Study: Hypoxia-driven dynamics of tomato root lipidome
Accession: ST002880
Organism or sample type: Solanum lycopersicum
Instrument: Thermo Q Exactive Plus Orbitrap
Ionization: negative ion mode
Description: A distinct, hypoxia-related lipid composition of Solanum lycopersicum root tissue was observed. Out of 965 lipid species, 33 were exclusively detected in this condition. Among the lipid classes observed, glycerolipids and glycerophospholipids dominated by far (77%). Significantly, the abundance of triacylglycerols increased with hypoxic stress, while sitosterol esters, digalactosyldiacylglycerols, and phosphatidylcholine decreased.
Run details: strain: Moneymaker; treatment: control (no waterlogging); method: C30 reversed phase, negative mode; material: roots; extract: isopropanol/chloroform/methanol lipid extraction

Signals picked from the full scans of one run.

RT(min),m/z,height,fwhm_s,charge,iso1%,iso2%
0.90,220.8706,3.9e5,6,-,-,-
0.90,358.1297,3.8e5,13,1,30,-
0.90,112.9800,3.7e5,11,-,-,-
0.90,210.8417,3.6e5,6,-,-,-
0.90,162.9114,3.3e5,6,-,-,-
0.90,385.1140,3.3e5,9,-,-,-
0.90,286.8615,3.2e5,6,-,-,-
0.90,112.9809,3.2e5,13,-,-,-
0.90,250.0567,3.2e5,9,-,-,-
0.90,298.8872,3.2e5,6,-,-,-
0.90,288.8585,3.1e5,6,-,-,-
0.90,312.8642,3.1e5,6,-,-,-
0.90,361.0695,3.0e5,8,-,-,-
0.90,112.9445,3.0e5,9,-,-,-
0.90,421.0907,3.0e5,8,-,-,-
0.90,256.9027,3.0e5,8,-,-,-
0.90,111.0073,3.0e5,12,-,-,-
0.90,131.0336,2.9e5,14,-,-,-
0.90,246.8737,2.9e5,8,-,-,-
0.90,301.0716,2.6e5,13,-,-,-
0.90,421.1628,2.5e5,8,-,-,-
0.90,302.8354,2.4e5,6,-,-,-
0.90,278.8296,2.4e5,6,-,-,-
0.90,234.0697,2.4e5,11,-,-,-
0.90,297.1110,2.4e5,8,-,-,-
0.90,374.9064,2.3e5,6,-,-,-
0.90,461.1583,2.2e5,8,-,-,-
0.90,431.1921,2.1e5,11,-,-,-
0.90,459.1637,2.1e5,8,-,-,-
0.90,314.8614,2.1e5,8,-,-,-
0.90,152.9949,2.0e5,11,-,-,-
0.90,129.9745,2.0e5,8,-,-,-
0.90,236.8448,1.9e5,6,-,-,-
0.90,324.8900,1.9e5,6,-,-,-
0.90,390.8806,1.9e5,6,-,-,-
0.90,384.9355,1.9e5,6,-,-,-
0.90,471.1866,1.8e5,11,-,-,-
0.90,308.9161,1.8e5,6,-,-,-
0.90,234.8476,1.7e5,6,-,-,-
0.90,294.8034,1.7e5,6,-,-,-
0.90,555.1631,1.7e5,6,-,-,-
0.90,255.0275,1.6e5,8,-,-,-
0.90,400.9090,1.5e5,6,-,-,-
0.90,510.1533,1.5e5,6,-,-,-
0.90,401.1090,1.5e5,6,-,-,-
0.90,204.0506,1.5e5,9,-,-,-
0.90,145.0130,1.5e5,11,-,-,-
0.90,393.0768,1.4e5,6,-,-,-
0.90,270.8795,1.4e5,9,-,-,-
0.90,371.0984,1.4e5,9,-,-,-
0.90,350.0507,1.4e5,6,-,-,-
0.90,166.8595,1.3e5,6,-,-,-
0.90,112.9895,1.3e5,14,-,-,-
0.90,365.1090,1.2e5,9,-,-,-
0.90,132.8665,1.2e5,6,-,-,-
0.90,378.1111,1.2e5,8,-,-,-
0.90,338.8667,1.2e5,8,-,-,-
0.90,112.9787,1.2e5,14,-,-,-
0.90,200.1285,1.2e5,11,-,-,-
0.90,292.8068,1.2e5,6,-,-,-
0.90,282.1134,1.1e5,11,-,-,-
0.90,207.0115,1.0e5,11,-,-,-
0.90,447.1506,1.0e5,9,-,-,-
0.90,382.8490,1.0e5,6,-,-,-
0.90,328.8381,9.5e4,8,-,-,-
0.90,559.1280,9.2e4,8,-,-,-
0.90,213.9632,8.7e4,8,-,-,-
0.90,342.1346,8.4e4,8,-,-,-
0.90,330.8356,8.2e4,6,-,-,-
0.90,449.1447,8.0e4,6,-,-,-
0.90,323.1347,7.4e4,11,-,-,-
0.90,225.0611,7.2e4,8,-,-,-
0.90,369.1320,6.6e4,8,-,-,-
0.90,134.8956,6.5e4,9,-,-,-
0.90,415.1972,6.4e4,10,-,-,-
0.92,358.0827,5.1e5,8,-,-,-
0.92,327.1216,3.8e5,11,-,-,-
0.92,469.1931,2.7e5,9,-,-,-
0.92,226.9960,1.9e5,9,-,-,-
0.92,299.0902,1.9e5,9,-,-,-
0.92,309.1194,1.8e5,11,-,-,-
0.92,215.0322,1.4e5,6,-,-,-
0.92,417.2132,1.3e5,11,-,-,-
0.92,115.0022,1.0e5,9,-,-,-
0.92,296.0821,9.5e4,8,-,-,-
0.92,385.0777,9.3e4,6,-,-,-
0.92,375.1663,8.6e4,11,-,-,-
0.92,265.0564,6.5e4,8,-,-,-
0.92,669.2458,6.4e4,8,-,-,-
0.92,463.1450,6.3e4,8,-,-,-
0.92,112.9773,6.0e4,10,-,-,-
0.95,212.9203,1.2e5,11,-,-,-
0.95,159.0382,9.6e4,16,-,-,-
0.95,333.1930,9.4e4,14,-,-,-
0.95,211.0606,8.6e4,8,-,-,-
0.98,337.1505,5.2e5,11,1,20,-
0.98,145.0494,4.7e5,13,-,-,-
0.98,278.0880,4.7e5,8,-,-,-
0.98,167.0340,3.8e5,11,-,-,-
0.98,163.0237,3.5e5,13,-,-,-
0.98,147.0651,3.4e5,11,-,-,-
0.98,113.0226,2.8e5,17,-,-,-
0.98,186.1127,2.5e5,13,-,-,-
0.98,214.1442,2.4e5,10,-,-,-
0.98,172.0241,2.4e5,13,-,-,-
0.98,201.0761,2.1e5,13,-,-,-
0.98,407.1560,2.0e5,11,-,-,-
0.98,379.1251,2.0e5,10,-,-,-
0.98,239.1051,1.9e5,8,-,-,-
0.98,280.9082,1.8e5,9,-,-,-
0.98,365.1371,1.7e5,9,-,-,-
0.98,410.0751,1.7e5,8,-,-,-
0.98,270.0562,1.6e5,11,-,-,-
0.98,313.1280,1.5e5,13,-,-,-
0.98,232.0823,1.3e5,11,-,-,-
0.98,391.1614,1.3e5,11,-,-,-
0.98,260.9161,1.2e5,16,-,-,-
0.98,455.1918,1.2e5,13,-,-,-
0.98,218.0301,1.1e5,10,-,-,-
0.98,245.1028,1.1e5,11,-,-,-
0.98,237.0764,1.1e5,11,-,-,-
0.98,137.0343,9.7e4,11,-,-,-
0.98,187.0604,9.1e4,11,-,-,-
0.98,319.1317,8.8e4,6,-,-,-
0.98,203.0554,8.2e4,14,-,-,-
0.98,161.0444,7.5e4,12,-,-,-
0.98,165.0182,7.3e4,11,-,-,-
0.98,214.1079,7.1e4,6,-,-,-
1.00,171.0653,4.8e5,10,-,-,-
1.00,239.0922,4.7e5,6,-,-,-
1.00,228.1601,4.7e5,6,-,-,-
1.00,159.0651,4.4e5,14,-,-,-
1.00,175.0966,4.3e5,8,-,-,-
1.00,117.0543,4.2e5,8,-,-,-
1.00,181.0497,3.9e5,8,-,-,-
1.00,213.1126,3.8e5,8,-,-,-
1.00,217.1076,3.5e5,10,-,-,-
1.00,227.0920,3.5e5,13,-,-,-
1.00,243.1235,3.3e5,8,-,-,-
1.00,249.0613,2.9e5,11,-,-,-
1.00,257.1030,2.8e5,8,-,-,-
1.00,177.0184,2.7e5,8,-,-,-
1.00,215.0919,2.7e5,11,-,-,-
1.00,479.2135,2.6e5,8,-,-,-
1.00,197.0812,2.6e5,8,-,-,-
1.00,297.1706,2.5e5,13,-,-,-
1.00,149.0232,2.5e5,10,-,-,-
1.00,318.0618,2.3e5,11,-,-,-
1.00,157.0859,2.3e5,8,-,-,-
1.00,177.0548,2.2e5,8,-,-,-
1.00,154.0135,2.2e5,8,-,-,-
1.00,431.2288,2.2e5,11,-,-,-
1.00,189.0760,2.2e5,11,-,-,-
1.00,281.0455,2.1e5,8,-,-,-
1.00,231.0869,2.1e5,13,-,-,-
1.00,203.0918,2.0e5,11,-,-,-
1.00,143.0701,1.9e5,11,-,-,-
1.00,195.0655,1.9e5,8,-,-,-
1.00,163.0390,1.9e5,8,-,-,-
1.00,165.0546,1.9e5,8,-,-,-
1.00,245.1392,1.9e5,11,-,-,-
1.00,193.0498,1.9e5,8,-,-,-
1.00,341.1969,1.9e5,8,-,-,-
1.00,238.0717,1.8e5,10,-,-,-
1.00,161.0808,1.8e5,10,-,-,-
1.00,231.1234,1.8e5,8,-,-,-
1.00,181.0861,1.8e5,8,-,-,-
1.00,285.1343,1.7e5,18,-,-,-
1.00,229.1077,1.7e5,10,-,-,-
1.00,357.1919,1.7e5,10,-,-,-
1.00,117.0179,1.7e5,13,-,-,-
1.00,103.0386,1.7e5,14,-,-,-
1.00,271.1185,1.6e5,6,-,-,-
1.00,497.2239,1.5e5,10,-,-,-
1.00,179.0340,1.5e5,8,-,-,-
1.00,209.0815,1.3e5,11,-,-,-
1.00,207.0656,1.3e5,11,-,-,-
1.00,235.0608,1.3e5,6,-,-,-
1.00,208.0069,1.3e5,10,-,-,-
1.00,323.1862,1.3e5,16,-,-,-
1.00,165.0295,1.3e5,6,-,-,-
1.00,247.1185,1.2e5,11,-,-,-
1.00,179.0704,1.2e5,5,-,-,-
1.00,337.1287,1.2e5,10,-,-,-
1.00,273.1344,1.2e5,10,-,-,-
1.00,241.1080,1.2e5,11,-,-,-
1.00,167.1067,1.1e5,6,-,-,-
1.00,253.1080,1.1e5,8,-,-,-
1.00,493.2288,1.1e5,6,-,-,-
1.00,285.1705,1.1e5,14,-,-,-
1.00,213.0762,1.1e5,13,-,-,-
1.00,259.1187,1.1e5,10,-,-,-
1.00,223.0972,1.1e5,10,-,-,-
1.00,281.1393,1.1e5,14,-,-,-
1.00,267.1240,1.0e5,6,-,-,-
1.00,155.0703,1.0e5,8,-,-,-
1.00,183.0654,1.0e5,13,-,-,-
1.00,136.0391,9.7e4,6,-,-,-
1.00,405.1393,9.4e4,11,-,-,-
1.00,301.1293,9.3e4,11,-,-,-
